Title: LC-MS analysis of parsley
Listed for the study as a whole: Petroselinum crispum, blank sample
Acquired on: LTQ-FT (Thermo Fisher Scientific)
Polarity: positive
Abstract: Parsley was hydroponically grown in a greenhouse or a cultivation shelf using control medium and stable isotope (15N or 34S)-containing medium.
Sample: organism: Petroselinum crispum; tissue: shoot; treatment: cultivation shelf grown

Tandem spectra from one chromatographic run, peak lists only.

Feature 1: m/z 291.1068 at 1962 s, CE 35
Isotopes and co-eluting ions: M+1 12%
LARGE (> 33 %): 231.074, 273.063
MEDIUM (8–33 %): 126.994, 217.134, 245.036, 263.215, 272.063
SMALL (≤ 8 %): 84.029, 168.136, 169.061, 189.052, 201.113, 205.026, 207.105, 221.237, 235.125, 243.208, 256.276

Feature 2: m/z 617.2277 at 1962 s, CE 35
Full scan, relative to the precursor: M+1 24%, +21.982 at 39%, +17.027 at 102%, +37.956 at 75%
LARGE (> 33 %): 372.102, 484.297, 486.232, 551.932, 556.332, 565.331, 586.611, 598.465
MEDIUM (8–33 %): 312.235, 328.849, 368.277, 375.050, 425.480, 430.240, 440.056, 441.322, 442.074, 452.141, 455.475, 464.214, 473.469, 485.400, 499.205, 504.111, 508.399, 513.414, 547.346, 550.465, 554.596, 570.581, 575.077, 587.448, 592.017, 599.267, 601.046, 608.702

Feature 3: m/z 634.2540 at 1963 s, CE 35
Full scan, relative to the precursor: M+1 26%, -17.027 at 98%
LARGE (> 33 %): 501.534, 587.844
MEDIUM (8–33 %): 502.350, 528.399, 568.265, 576.139, 610.651, 615.208, 616.091
SMALL (≤ 8 %): 253.124, 260.086, 309.361, 412.227, 452.240, 472.085, 510.250, 523.223, 529.183, 574.290, 588.632, 597.315, 598.534, 612.588, 624.920

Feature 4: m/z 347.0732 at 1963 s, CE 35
LARGE (> 33 %): 303.134, 329.171
MEDIUM (8–33 %): 184.956, 310.305, 311.182, 328.064
SMALL (≤ 8 %): 120.971, 166.939, 287.100, 300.178, 301.243, 317.157

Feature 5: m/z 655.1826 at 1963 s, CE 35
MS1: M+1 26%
LARGE (> 33 %): 567.113, 636.495, 637.510
MEDIUM (8–33 %): 303.095, 329.185, 347.249, 363.080, 452.445, 459.385, 508.428, 512.602, 518.967, 525.373, 548.950, 608.490, 609.510, 617.757, 619.480, 627.724, 628.836, 632.658, 644.184, 646.359
SMALL (≤ 8 %): 431.225, 436.228, 474.960, 487.932, 500.779, 502.383, 516.460, 577.136, 579.633, 586.337, 590.322, 593.351, 647.014

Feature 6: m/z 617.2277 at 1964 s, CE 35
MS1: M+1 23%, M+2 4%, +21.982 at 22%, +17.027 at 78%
LARGE (> 33 %): 496.387, 503.410, 513.283, 565.443, 598.295, 599.429
MEDIUM (8–33 %): 253.252, 308.247, 312.312, 353.192, 366.211, 371.144, 409.088, 424.271, 436.244, 441.413, 449.433, 458.326, 466.511, 483.539, 486.219, 494.590, 497.094, 504.206, 517.162, 520.198, 529.993, 530.918, 536.320, 538.312, 555.576, 556.898, 562.040, 563.125, 572.587, 582.384

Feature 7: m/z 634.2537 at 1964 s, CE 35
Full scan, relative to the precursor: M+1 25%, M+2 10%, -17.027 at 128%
LARGE (> 33 %): 501.512, 567.914, 587.877
MEDIUM (8–33 %): 612.063, 615.401, 616.302
SMALL (≤ 8 %): 445.767, 471.145, 472.273, 528.261, 529.317, 568.566, 572.117, 598.487, 608.153, 617.409

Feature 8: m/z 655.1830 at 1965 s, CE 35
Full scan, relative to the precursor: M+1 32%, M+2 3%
LARGE (> 33 %): 433.444, 567.236
MEDIUM (8–33 %): 363.053, 525.217, 619.405, 637.333
SMALL (≤ 8 %): 302.966, 347.162, 390.410, 424.927, 445.454, 452.492, 460.950, 507.247, 636.245

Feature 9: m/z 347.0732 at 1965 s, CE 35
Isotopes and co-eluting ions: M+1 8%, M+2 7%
LARGE (> 33 %): 185.147, 303.140, 329.092
MEDIUM (8–33 %): 149.178, 204.228, 242.758, 261.135, 311.094, 328.309
SMALL (≤ 8 %): 185.987, 200.186, 244.262, 249.173, 266.324, 283.313, 287.160, 301.275, 326.801, 330.078

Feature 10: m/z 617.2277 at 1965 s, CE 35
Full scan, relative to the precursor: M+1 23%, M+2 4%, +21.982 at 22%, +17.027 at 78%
LARGE (> 33 %): 441.240, 464.084, 551.740, 557.253, 565.614, 574.396, 599.372, 600.321, 606.132, 609.408
MEDIUM (8–33 %): 181.033, 294.281, 325.185, 343.263, 373.350, 442.199, 443.522, 445.151, 455.279, 468.439, 479.224, 483.234, 483.873, 486.289, 496.393, 498.850, 503.421, 504.226, 514.323, 519.533, 542.355, 559.188, 572.752, 582.112, 595.191, 608.395

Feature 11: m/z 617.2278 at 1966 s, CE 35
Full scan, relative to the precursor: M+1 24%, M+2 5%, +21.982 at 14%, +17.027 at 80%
LARGE (> 33 %): 456.737, 498.542, 555.814, 557.859, 565.908, 573.422, 582.403, 586.900, 599.429, 600.345
MEDIUM (8–33 %): 214.261, 244.125, 279.335, 294.157, 387.146, 420.337, 430.312, 441.257, 442.152, 443.120, 450.771, 455.389, 458.144, 484.160, 485.425, 488.221, 496.546, 499.719, 539.870, 548.330, 551.993, 552.855, 556.642, 583.301, 584.286, 608.475

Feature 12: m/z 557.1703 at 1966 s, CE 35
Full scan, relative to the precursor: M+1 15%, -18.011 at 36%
LARGE (> 33 %): 539.069
MEDIUM (8–33 %): 256.135, 376.047, 381.081, 390.693, 394.191, 395.146, 399.000, 402.259, 403.033, 409.050, 423.202, 424.405, 425.165, 479.136, 484.425, 496.694, 499.272, 502.321, 512.231, 519.572, 521.657, 525.752, 537.889, 540.308, 547.848, 548.579
SMALL (≤ 8 %): 181.883, 235.874, 349.265, 393.466, 447.316, 471.380, 513.264, 520.358, 522.601

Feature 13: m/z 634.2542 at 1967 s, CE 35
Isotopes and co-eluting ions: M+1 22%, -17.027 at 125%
LARGE (> 33 %): 564.205, 588.160
MEDIUM (8–33 %): 481.310, 502.402, 616.695, 617.489, 625.951
SMALL (≤ 8 %): 467.307, 473.305, 480.175, 514.193, 529.264, 568.528, 569.467, 589.118

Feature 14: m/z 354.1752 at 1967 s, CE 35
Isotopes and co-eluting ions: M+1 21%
LARGE (> 33 %): 192.039, 336.142
MEDIUM (8–33 %): 174.025, 318.086, 335.106
SMALL (≤ 8 %): 190.778, 249.264, 273.084, 298.303, 312.316, 323.932, 337.183, 345.331

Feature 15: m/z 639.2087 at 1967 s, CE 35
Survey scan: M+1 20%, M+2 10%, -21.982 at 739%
LARGE (> 33 %): 551.239, 620.482, 621.460
MEDIUM (8–33 %): 252.165, 283.246, 330.007, 331.137, 337.173, 363.150, 390.463, 459.104, 464.278, 474.248, 477.306, 484.560, 486.747, 502.209, 516.298, 520.367, 528.466, 536.417, 549.417, 553.196, 571.140, 575.490, 577.001, 579.110, 592.231, 593.868, 595.492, 602.250, 603.225
SMALL (≤ 8 %): 440.349, 455.164, 515.021, 630.681

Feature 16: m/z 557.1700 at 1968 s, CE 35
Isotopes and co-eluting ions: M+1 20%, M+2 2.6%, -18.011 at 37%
LARGE (> 33 %): 496.323, 538.878
MEDIUM (8–33 %): 206.990, 309.309, 369.014, 388.752, 394.443, 402.874, 409.260, 423.134, 433.853, 444.088, 474.439, 493.101, 496.944, 507.027, 509.240, 512.203, 513.190, 518.259, 519.943, 521.103, 539.688, 542.781
SMALL (≤ 8 %): 212.011, 329.226, 349.760, 356.339, 381.217, 413.105, 437.332, 446.255, 463.950, 475.717, 490.729, 510.223

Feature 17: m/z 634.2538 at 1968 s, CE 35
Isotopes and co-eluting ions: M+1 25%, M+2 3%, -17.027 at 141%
LARGE (> 33 %): 564.341, 587.986, 617.253
MEDIUM (8–33 %): 322.004, 327.120, 335.099, 348.267, 453.348, 454.943, 465.356, 472.408, 481.110, 502.671, 520.157, 528.352, 568.770, 569.725, 589.652, 590.396, 591.468, 601.135, 606.248, 618.792
SMALL (≤ 8 %): 272.130, 293.337, 350.928, 392.377, 438.798, 506.220, 517.292, 535.325, 553.398, 586.392, 598.479, 599.365, 622.795

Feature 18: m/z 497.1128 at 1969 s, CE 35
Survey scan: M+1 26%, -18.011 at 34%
LARGE (> 33 %): 479.001
MEDIUM (8–33 %): 363.064, 460.917
SMALL (≤ 8 %): 335.188, 409.244, 435.235, 437.283, 443.098, 453.182

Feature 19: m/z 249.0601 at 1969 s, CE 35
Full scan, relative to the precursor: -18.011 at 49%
LARGE (> 33 %): 231.014
MEDIUM (8–33 %): 126.867, 173.119, 193.118, 203.053, 213.057, 221.018
SMALL (≤ 8 %): 175.070, 189.050, 191.181, 204.959, 219.223, 221.924

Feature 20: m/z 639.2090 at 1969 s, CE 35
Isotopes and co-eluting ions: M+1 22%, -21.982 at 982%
LARGE (> 33 %): 484.576, 620.412, 621.419
MEDIUM (8–33 %): 283.306, 331.137, 347.285, 473.454, 476.266, 483.171, 488.232, 506.439, 509.120, 532.536, 548.959, 551.188, 553.154, 566.404, 584.367, 594.429, 603.257
SMALL (≤ 8 %): 326.953, 402.938, 456.207, 458.272, 466.241, 477.501, 495.412, 507.456, 522.867, 537.519, 547.228, 552.230, 563.197, 577.750, 585.439, 602.432

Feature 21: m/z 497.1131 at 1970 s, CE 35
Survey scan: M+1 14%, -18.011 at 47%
LARGE (> 33 %): 461.067, 479.095
MEDIUM (8–33 %): 363.092, 443.190, 453.148, 478.478
SMALL (≤ 8 %): 231.006, 343.250, 409.299, 419.183, 435.410

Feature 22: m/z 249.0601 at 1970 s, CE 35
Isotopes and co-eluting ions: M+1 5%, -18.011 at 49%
LARGE (> 33 %): 127.041, 231.122
MEDIUM (8–33 %): 114.923, 144.903, 173.019, 176.908, 192.968, 203.040, 212.980, 220.847
SMALL (≤ 8 %): 190.143, 191.065, 207.220

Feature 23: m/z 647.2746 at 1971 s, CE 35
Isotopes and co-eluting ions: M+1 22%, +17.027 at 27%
LARGE (> 33 %): 491.780, 492.476, 515.346, 556.132, 565.639, 602.484, 610.709, 628.615
MEDIUM (8–33 %): 244.928, 320.984, 339.119, 355.247, 408.373, 442.507, 444.103, 463.022, 466.348, 470.306, 485.231, 496.973, 502.469, 514.573, 529.166, 541.994, 575.163, 577.660, 578.905, 582.540, 584.408, 586.276, 598.419, 603.559, 612.187, 629.430, 635.289, 638.369

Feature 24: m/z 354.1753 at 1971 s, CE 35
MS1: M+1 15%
LARGE (> 33 %): 191.965, 318.183, 336.124
MEDIUM (8–33 %): 174.026, 307.935, 335.087, 337.156
SMALL (≤ 8 %): 175.150, 182.118, 250.229, 280.310, 282.346, 294.151, 302.855, 308.898, 312.778, 324.121

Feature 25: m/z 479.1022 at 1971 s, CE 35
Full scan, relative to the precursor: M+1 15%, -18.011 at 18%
LARGE (> 33 %): 461.172
MEDIUM (8–33 %): 443.116

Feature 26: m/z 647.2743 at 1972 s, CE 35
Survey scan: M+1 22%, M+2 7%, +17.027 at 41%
LARGE (> 33 %): 329.795, 413.296, 491.573, 492.675, 541.967, 628.410, 629.649
MEDIUM (8–33 %): 238.232, 305.113, 323.121, 328.337, 338.992, 371.184, 396.444, 431.091, 471.168, 481.351, 484.150, 495.259, 500.333, 501.309, 512.031, 514.182, 530.984, 537.743, 544.204, 555.897, 571.647, 578.807, 585.815, 592.466, 601.155, 603.313, 610.808, 630.719, 637.827

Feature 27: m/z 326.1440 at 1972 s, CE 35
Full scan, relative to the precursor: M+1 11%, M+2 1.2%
LARGE (> 33 %): 291.946
MEDIUM (8–33 %): 231.918, 249.952, 274.041, 291.321
SMALL (≤ 8 %): 230.899, 248.946

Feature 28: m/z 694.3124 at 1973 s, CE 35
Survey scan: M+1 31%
LARGE (> 33 %): 207.250, 241.109, 428.402, 532.110, 579.524, 633.415, 634.067, 662.610, 676.354
MEDIUM (8–33 %): 364.037, 385.154, 391.210, 409.948, 446.290, 467.018, 479.523, 488.233, 506.270, 514.984, 524.794, 534.922, 537.182, 540.185, 550.498, 565.329, 566.791, 574.472, 575.498, 578.279, 603.166, 608.086, 649.398, 658.539, 672.198, 675.178, 685.884

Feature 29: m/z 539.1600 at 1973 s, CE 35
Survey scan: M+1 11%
LARGE (> 33 %): 272.074, 290.092, 362.265, 446.263, 521.168
MEDIUM (8–33 %): 213.269, 231.009, 246.170, 273.152, 291.108, 363.351, 376.180, 377.126, 385.138, 442.953, 445.412, 449.802, 452.160, 460.938, 495.399, 503.239, 520.267
SMALL (≤ 8 %): 168.119, 204.197, 212.257, 224.188, 259.149, 269.989, 335.107, 358.260, 359.414, 384.243, 416.783, 453.121, 494.352, 525.780

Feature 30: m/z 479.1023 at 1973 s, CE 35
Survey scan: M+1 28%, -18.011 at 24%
LARGE (> 33 %): 461.233
MEDIUM (8–33 %): 443.265
SMALL (≤ 8 %): 231.142, 339.068, 357.098, 442.454

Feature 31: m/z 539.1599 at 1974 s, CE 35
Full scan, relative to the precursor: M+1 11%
LARGE (> 33 %): 272.199, 290.108, 291.232, 446.152, 521.212
MEDIUM (8–33 %): 213.153, 246.190, 273.028, 317.142, 362.241, 363.177, 376.043, 377.158, 385.240, 418.398, 445.410, 452.302, 461.054, 473.163, 478.973, 494.218, 495.300, 505.373, 520.466, 530.076
SMALL (≤ 8 %): 167.973, 186.182, 228.121, 298.247, 358.145, 442.876, 453.182, 485.571, 500.346, 503.389, 508.842

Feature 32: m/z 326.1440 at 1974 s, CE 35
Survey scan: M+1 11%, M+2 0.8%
LARGE (> 33 %): 292.088
MEDIUM (8–33 %): 231.974, 249.997, 270.213, 273.997, 309.134
SMALL (≤ 8 %): 230.861, 249.158, 250.964, 269.193

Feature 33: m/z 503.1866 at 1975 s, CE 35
LARGE (> 33 %): 341.176
SMALL (≤ 8 %): 323.166

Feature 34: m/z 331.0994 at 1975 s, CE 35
LARGE (> 33 %): 287.134
SMALL (≤ 8 %): 227.084, 245.131, 270.991

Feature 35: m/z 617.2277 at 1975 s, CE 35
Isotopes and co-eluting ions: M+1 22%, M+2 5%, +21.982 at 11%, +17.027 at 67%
LARGE (> 33 %): 407.294, 456.424, 464.744, 471.365, 487.432, 488.367, 532.794, 559.299, 565.646, 567.080, 581.985, 600.457, 601.246, 602.976, 609.657, 611.494
MEDIUM (8–33 %): 175.222, 304.026, 358.744, 418.272, 422.351, 486.494, 495.431, 503.888, 505.416, 514.138, 514.801, 534.756, 536.273, 544.342, 556.515, 557.459, 575.287, 587.294, 591.671, 610.486

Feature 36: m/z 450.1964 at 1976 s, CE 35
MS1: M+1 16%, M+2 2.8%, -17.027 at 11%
LARGE (> 33 %): 145.079, 162.822, 217.042, 234.990, 294.980, 300.981, 432.782
MEDIUM (8–33 %): 175.033, 180.990, 187.100, 205.024, 229.177, 247.033, 258.248, 259.025, 264.990, 270.152, 270.870, 318.024
SMALL (≤ 8 %): 150.075, 199.071, 251.717, 276.998, 287.190, 288.291, 300.341, 431.381

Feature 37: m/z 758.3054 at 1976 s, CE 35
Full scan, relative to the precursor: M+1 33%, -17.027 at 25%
LARGE (> 33 %): 501.409, 582.425, 740.575
MEDIUM (8–33 %): 271.209, 281.054, 287.320, 327.169, 412.173, 554.693, 564.310, 578.100, 595.230, 651.555, 668.120, 669.584, 713.850, 715.081, 725.414, 733.817
SMALL (≤ 8 %): 325.283, 341.221, 381.074, 465.469, 481.457, 483.390, 523.409, 530.621, 563.261, 572.363, 609.466, 634.440, 638.542, 722.235, 741.527, 749.906

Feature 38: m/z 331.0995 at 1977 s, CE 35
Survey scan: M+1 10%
LARGE (> 33 %): 287.116
SMALL (≤ 8 %): 245.167, 271.136

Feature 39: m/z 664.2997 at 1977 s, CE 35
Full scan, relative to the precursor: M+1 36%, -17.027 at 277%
LARGE (> 33 %): 219.125, 308.376, 322.381, 355.174, 356.167, 527.075, 531.513, 532.285, 546.249, 547.501, 601.626, 605.894, 627.334, 643.762, 646.448
MEDIUM (8–33 %): 313.149, 325.352, 401.299, 424.469, 430.274, 437.939, 441.931, 484.818, 487.031, 500.770, 525.505, 541.069, 549.507, 586.855, 604.138, 607.701, 620.366, 628.199, 645.378, 652.672
SMALL (≤ 8 %): 396.844

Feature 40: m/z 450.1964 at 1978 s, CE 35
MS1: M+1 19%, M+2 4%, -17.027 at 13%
LARGE (> 33 %): 145.097, 217.038, 234.916, 300.868, 432.974
MEDIUM (8–33 %): 162.951, 175.101, 180.952, 187.011, 204.953, 229.017, 247.043, 259.156, 265.042, 270.118, 270.988, 295.170, 432.198
SMALL (≤ 8 %): 150.166, 240.843, 318.209, 431.243
